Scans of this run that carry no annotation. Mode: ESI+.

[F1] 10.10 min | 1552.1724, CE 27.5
mz: [146.982, 168.794, 184.074, 410.198, 597.491, 611.503, 623.504, 721.483, 735.503, 768.597, 780.563, 948.873]
intensity: [10, 2, 100, 3, 5, 7, 4, 4, 5, 5, 4, 3]

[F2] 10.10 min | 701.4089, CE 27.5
mz: [51.974, 55.040, 76.015, 91.948, 91.954, 155.973, 184.074, 201.868, 269.102, 701.408]
intensity: [16, 15, 18, 55, 100, 19, 31, 17, 22, 79]

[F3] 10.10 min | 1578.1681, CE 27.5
mz: [125.001, 146.982, 184.074, 229.341, 265.975, 589.522, 593.312, 601.526, 611.503, 623.502, 733.514, 735.502, 747.494, 794.577, 806.582]
intensity: [3, 18, 100, 2, 3, 4, 3, 3, 15, 18, 3, 9, 4, 10, 7]

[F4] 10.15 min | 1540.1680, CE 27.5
mz: [125.000, 146.982, 184.074, 198.090, 768.588]
intensity: [3, 3, 100, 2, 3]

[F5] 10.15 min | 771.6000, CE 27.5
mz: [86.097, 91.953, 184.074, 185.077, 186.079, 187.082]
intensity: [5, 3, 100, 29, 20, 2]

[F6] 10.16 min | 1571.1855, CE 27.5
mz: [125.000, 146.982, 184.074, 185.078, 198.090, 226.780, 280.902, 330.362, 412.219, 448.082, 589.521, 611.506, 612.510, 623.510, 731.507, 732.515, 733.501, 735.500, 736.498, 794.574, 795.574, 1107.427]
intensity: [3, 10, 100, 7, 6, 2, 2, 3, 3, 3, 5, 9, 6, 5, 6, 5, 3, 5, 4, 6, 6, 3]

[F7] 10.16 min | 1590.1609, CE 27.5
mz: [109.848, 130.997, 146.982, 153.499, 161.102, 184.074, 185.077, 198.090, 216.704, 287.838, 306.874, 611.503, 612.511, 623.503, 649.518, 731.507, 735.506, 736.506, 747.490, 757.521, 758.525, 759.528, 795.588]
intensity: [3, 4, 34, 4, 5, 100, 5, 9, 5, 5, 5, 25, 12, 15, 8, 10, 11, 7, 6, 11, 9, 7, 7]

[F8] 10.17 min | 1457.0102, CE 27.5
mz: [102.979, 146.982, 184.074, 584.057, 589.525, 611.502, 735.493, 743.525, 794.568, 809.231, 843.735, 869.433, 901.333, 1400.448]
intensity: [29, 94, 100, 30, 38, 82, 43, 35, 42, 35, 33, 36, 33, 37]

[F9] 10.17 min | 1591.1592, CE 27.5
mz: [111.608, 119.902, 135.376, 146.965, 146.982, 184.074, 185.078, 193.617, 196.080, 198.090, 247.864, 276.808, 285.257, 313.716, 478.725, 525.266, 611.506, 612.507, 623.503, 649.520, 665.542, 758.521, 794.579, 1052.928, 1103.433]
intensity: [5, 5, 6, 6, 36, 100, 7, 6, 7, 11, 7, 8, 9, 9, 9, 9, 21, 11, 17, 12, 13, 11, 10, 12, 11]

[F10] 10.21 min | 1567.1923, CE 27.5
mz: [125.000, 146.982, 184.074, 185.077, 198.090, 589.523, 611.502, 612.510, 735.498, 794.581, 795.589]
intensity: [3, 7, 100, 5, 3, 2, 8, 6, 4, 5, 2]

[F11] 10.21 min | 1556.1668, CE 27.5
mz: [146.982, 184.074, 772.593, 784.588]
intensity: [2, 100, 3, 3]

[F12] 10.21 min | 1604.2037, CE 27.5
mz: [125.000, 146.982, 156.338, 184.074, 185.076, 198.089, 204.588, 401.074, 495.097, 611.508, 623.508, 649.526, 674.519, 731.494, 735.497, 794.581, 890.500]
intensity: [3, 16, 2, 100, 3, 4, 2, 3, 3, 7, 4, 10, 4, 4, 5, 6, 4]

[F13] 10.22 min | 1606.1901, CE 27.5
mz: [125.000, 146.983, 184.074, 185.077, 611.508, 673.513, 731.503]
intensity: [3, 8, 100, 4, 4, 2, 3]

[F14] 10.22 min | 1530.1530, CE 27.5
mz: [125.000, 136.250, 146.982, 179.844, 184.074, 205.371, 211.680, 347.777, 388.119, 470.626, 486.888, 623.503, 708.721, 772.563, 1107.179]
intensity: [5, 3, 6, 4, 100, 3, 4, 4, 3, 3, 4, 5, 3, 4, 4]

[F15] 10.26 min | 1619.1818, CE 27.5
mz: [125.000, 184.074, 185.078, 673.527]
intensity: [2, 100, 5, 2]

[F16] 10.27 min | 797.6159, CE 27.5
mz: [86.097, 146.983, 184.074, 185.078, 186.079]
intensity: [4, 2, 100, 21, 10]

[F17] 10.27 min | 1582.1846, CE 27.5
mz: [127.640, 146.982, 175.148, 179.743, 184.049, 184.074, 278.167, 330.720, 338.995, 506.064, 519.152, 554.177, 673.520, 674.524, 694.864]
intensity: [2, 6, 2, 3, 3, 100, 3, 3, 4, 3, 3, 4, 6, 3, 4]

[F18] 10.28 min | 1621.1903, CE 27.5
mz: [125.000, 146.982, 163.867, 179.528, 184.074, 185.077, 186.078, 198.090, 205.315, 227.014, 673.521, 674.514, 797.523, 1346.335]
intensity: [4, 4, 2, 2, 100, 15, 4, 3, 2, 2, 9, 6, 4, 4]

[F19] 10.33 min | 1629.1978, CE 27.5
mz: [125.000, 146.982, 184.074, 185.078, 198.090, 611.502, 651.535, 673.520, 674.521, 735.493, 797.510, 798.519, 856.594, 857.589]
intensity: [3, 8, 100, 5, 3, 5, 2, 13, 8, 2, 6, 3, 3, 2]

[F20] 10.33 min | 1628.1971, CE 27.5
mz: [125.000, 146.982, 184.074, 198.089, 611.507, 673.520, 674.528, 735.495, 794.590, 797.515, 856.593]
intensity: [3, 8, 100, 4, 7, 17, 3, 3, 5, 6, 4]

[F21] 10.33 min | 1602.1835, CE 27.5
mz: [125.000, 146.982, 184.074, 673.525, 708.504, 768.589]
intensity: [2, 4, 100, 4, 3, 2]

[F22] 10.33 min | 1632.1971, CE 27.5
mz: [125.000, 146.982, 184.074, 185.077, 198.087, 539.049, 673.524, 674.530, 746.623, 798.609, 883.705]
intensity: [4, 3, 100, 4, 2, 2, 7, 3, 2, 2, 2]

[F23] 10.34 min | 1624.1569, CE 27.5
mz: [119.378, 146.982, 159.856, 184.074, 185.078, 185.920, 189.075, 194.206, 221.126, 227.923, 278.053, 607.510, 673.516, 674.531, 686.528, 731.496, 797.511]
intensity: [5, 23, 7, 100, 9, 6, 8, 6, 7, 8, 8, 13, 54, 14, 10, 19, 25]

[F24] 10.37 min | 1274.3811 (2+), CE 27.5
mz: [198.089, 513.239, 651.538, 652.541, 673.519, 674.523, 675.526, 797.512, 798.514, 799.521, 856.585, 857.589, 858.585]
intensity: [3, 3, 9, 6, 100, 52, 7, 44, 27, 4, 35, 21, 4]

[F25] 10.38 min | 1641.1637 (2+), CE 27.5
mz: [513.237, 551.508, 573.489, 574.494, 623.505, 651.539, 652.543, 673.519, 673.638, 674.522, 675.527, 697.482, 698.485, 702.936, 747.491, 756.553, 757.558, 797.512, 798.513, 799.519, 806.568, 807.584, 856.586, 857.592, 858.604, 2473.921]
intensity: [2, 6, 13, 4, 5, 11, 4, 100, 3, 38, 7, 12, 5, 2, 3, 21, 9, 56, 27, 3, 2, 3, 49, 28, 4, 3]

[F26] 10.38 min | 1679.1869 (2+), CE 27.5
mz: [265.093, 312.683, 321.203, 356.017, 506.365, 550.331, 651.539, 652.542, 673.519, 674.521, 675.529, 697.494, 797.510, 798.515, 834.601, 835.613, 856.583, 857.590, 1599.729, 1979.188, 2019.043]
intensity: [2, 3, 3, 3, 6, 12, 6, 5, 100, 49, 7, 3, 58, 26, 24, 12, 47, 31, 4, 4, 4]

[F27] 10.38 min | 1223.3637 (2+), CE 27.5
mz: [198.089, 445.888, 513.244, 551.507, 552.515, 570.524, 571.532, 573.487, 574.492, 621.971, 651.537, 673.403, 673.430, 673.520, 673.638, 674.523, 694.517, 695.518, 697.480, 698.484, 732.479, 756.551, 757.556, 786.728, 797.511, 798.518, 856.583, 857.592, 1566.389, 1817.805]
intensity: [3, 2, 2, 10, 2, 3, 3, 21, 5, 2, 10, 3, 2, 100, 5, 30, 3, 3, 17, 6, 3, 25, 5, 2, 51, 14, 39, 14, 3, 2]

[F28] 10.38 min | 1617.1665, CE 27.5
mz: [146.982, 184.074, 185.076, 198.090, 327.063, 364.758, 507.714, 518.703, 536.699, 577.521, 599.504, 600.507, 673.518, 674.519, 723.495, 724.496, 782.570, 797.515, 798.523, 856.590, 857.585, 1339.760, 1599.494, 1611.214]
intensity: [40, 100, 6, 10, 5, 6, 9, 7, 6, 8, 19, 13, 42, 34, 11, 7, 14, 18, 14, 9, 8, 7, 9, 8]

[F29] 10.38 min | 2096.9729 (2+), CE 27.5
mz: [322.956, 355.173, 415.903, 416.491, 540.727, 673.518, 674.522, 675.526, 716.315, 797.511, 798.514, 832.586, 834.604, 848.625, 848.792, 856.585, 857.587, 977.093, 1100.440, 1373.439, 1394.351]
intensity: [4, 4, 4, 4, 4, 100, 37, 6, 5, 66, 21, 7, 16, 8, 5, 71, 32, 5, 6, 7, 5]

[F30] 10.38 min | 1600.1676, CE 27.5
mz: [113.543, 126.547, 137.978, 145.015, 146.982, 154.622, 158.292, 184.074, 198.090, 198.337, 212.989, 215.441, 228.111, 261.389, 269.310, 270.433, 272.927, 333.970, 505.967, 561.531, 673.522, 674.530, 707.503, 766.575, 797.509, 856.584, 1052.084, 1282.005]
intensity: [8, 8, 8, 9, 45, 8, 10, 71, 17, 10, 10, 10, 10, 12, 11, 11, 12, 15, 12, 18, 100, 20, 57, 21, 34, 17, 17, 17]

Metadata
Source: Mus musculus
MS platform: Thermo Q Exactive Orbitrap
Study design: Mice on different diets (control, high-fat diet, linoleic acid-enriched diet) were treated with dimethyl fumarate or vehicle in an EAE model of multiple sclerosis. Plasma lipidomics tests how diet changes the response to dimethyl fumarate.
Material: blood plasma
Medium: control diet
Treatment: dimethyl fumarate
Sample: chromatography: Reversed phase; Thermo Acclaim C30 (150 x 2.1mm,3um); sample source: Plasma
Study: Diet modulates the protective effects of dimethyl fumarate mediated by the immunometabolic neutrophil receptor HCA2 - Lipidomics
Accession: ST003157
